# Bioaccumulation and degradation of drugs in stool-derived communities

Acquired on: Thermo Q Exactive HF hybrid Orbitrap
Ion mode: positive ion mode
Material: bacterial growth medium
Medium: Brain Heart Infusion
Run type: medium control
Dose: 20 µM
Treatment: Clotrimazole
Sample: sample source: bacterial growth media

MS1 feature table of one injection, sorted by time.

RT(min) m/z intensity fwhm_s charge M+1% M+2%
0.42 219.1128 6.7e5 4 - - -
0.42 97.0651 6.6e5 3 - - -
0.42 208.0970 3.9e5 5 - - -
0.42 199.0308 4.1e6 1 - - -
0.42 116.1435 3.5e6 2 - - -
0.42 111.0204 3.4e6 2 - - -
0.42 69.5207 3.1e6 1 - - -
0.42 279.0566 3.1e6 1 - - -
0.42 326.9196 3.0e6 3 - - -
0.42 207.1856 3.0e6 1 - - -
0.42 181.1336 2.9e6 2 - - -
0.42 276.0700 2.7e6 2 - - -
0.42 278.9904 2.7e6 1 - - -
0.42 227.1751 2.5e6 1 - - -
0.42 368.1267 2.4e6 1 - - -
0.42 354.1113 2.3e6 1 - - -
0.42 110.5220 2.3e6 2 - - -
0.42 278.3741 2.2e6 1 - - -
0.42 422.3473 2.1e6 2 - - -
0.42 430.2004 2.0e6 2 - - -
0.42 120.0446 2.0e6 2 - - -
0.42 242.1093 1.9e6 1 - - -
0.42 256.1583 1.9e6 2 - - -
0.42 70.0187 1.6e6 2 - - -
0.42 279.1629 1.5e6 1 - - -
0.42 135.1016 1.5e6 1 - - -
0.42 179.1179 1.4e6 3 - - -
0.42 261.1601 1.4e6 2 - - -
0.42 285.8933 1.3e6 4 - - -
0.42 251.1852 1.3e6 2 - - -
0.42 102.0552 1.3e6 2 - - -
0.42 130.1591 1.3e6 2 - - -
0.42 193.1335 1.3e6 2 - - -
0.42 195.1493 1.2e6 2 - - -
0.42 242.2842 1.2e6 1 - - -
0.42 112.0181 1.2e6 2 - - -
0.42 102.0916 1.2e6 2 - - -
0.42 755.1409 1.1e6 2 - - -
0.42 311.0681 1.1e6 1 - - -
0.42 184.1332 1.1e6 2 - - -
0.42 278.1689 1.0e6 1 - - -
0.42 140.0706 1.0e6 3 - - -
0.42 183.1491 9.7e5 2 - - -
0.42 148.0604 8.2e5 4 - - -
0.42 166.1227 7.2e5 3 - - -
0.42 223.1438 6.5e5 3 - - -
0.42 139.9986 6.4e5 6 - - -
0.42 106.0500 6.0e5 3 - - -
0.42 174.0914 5.8e5 2 - - -
0.42 89.0601 5.7e5 3 - - -
0.42 92.0372 5.5e5 3 - - -
0.42 219.1739 5.2e5 2 - - -
0.42 173.0921 5.2e5 2 - - -
0.43 180.1019 4.6e6 3 1 15 -
0.43 89.5071 4.2e6 2 - - -
0.43 200.9958 3.9e6 12 - - -
0.43 69.5194 3.6e6 1 - - -
0.43 231.1126 3.0e6 2 - - -
0.43 181.9883 2.7e6 7 - - -
0.43 213.1598 2.5e6 2 - - -
0.43 751.1443 2.4e6 2 1 44 89
0.43 359.8188 2.1e6 2 - - -
0.43 393.1218 2.1e6 2 - - -
0.43 433.8192 2.1e6 1 - - -
0.43 95.0607 1.7e6 2 - - -
0.43 207.1127 1.6e6 3 - - -
0.43 356.2543 1.4e6 2 - - -
0.43 215.0852 1.3e6 7 - - -
0.43 342.1809 1.2e6 2 - - -
0.43 230.1178 1.2e6 2 - - -
0.43 405.8238 1.2e6 2 - - -
0.43 178.0863 1.2e6 5 - - -
0.43 246.8629 1.1e6 2 - - -
0.43 289.8890 1.1e6 2 - - -
0.43 166.0974 1.0e6 3 - - -
0.43 350.0995 9.7e5 2 - - -
0.43 136.0757 9.6e5 7 - - -
0.43 274.2746 9.2e5 1 - - -
0.43 301.2128 8.9e5 2 - - -
0.43 237.1234 8.8e5 2 - - -
0.43 196.0480 8.7e5 1 - - -
0.43 107.5176 8.7e5 1 - - -
0.43 303.9039 7.8e5 1 - - -
0.43 327.9183 7.7e5 4 - - -
0.43 69.5181 7.7e5 2 - - -
0.43 122.0602 7.3e5 2 - - -
0.43 242.1385 7.2e5 3 - - -
0.43 160.0969 5.2e5 2 - - -
0.44 183.1128 3.7e6 7 1 8 -
0.44 386.0800 3.4e6 3 1 16 -
0.44 210.1124 1.7e6 7 - - -
0.44 158.0812 1.5e6 8 - - -
0.44 65.0061 1.2e6 3 - - -
0.44 196.1332 1.0e6 3 - - -
0.44 453.3071 1.0e6 2 - - -
0.44 190.0863 9.5e5 2 - - -
0.44 247.1436 8.6e5 2 - - -
0.44 235.1082 5.6e5 2 - - -
0.44 94.0654 3.7e5 4 - - -
0.44 284.1393 4.5e6 3 - - -
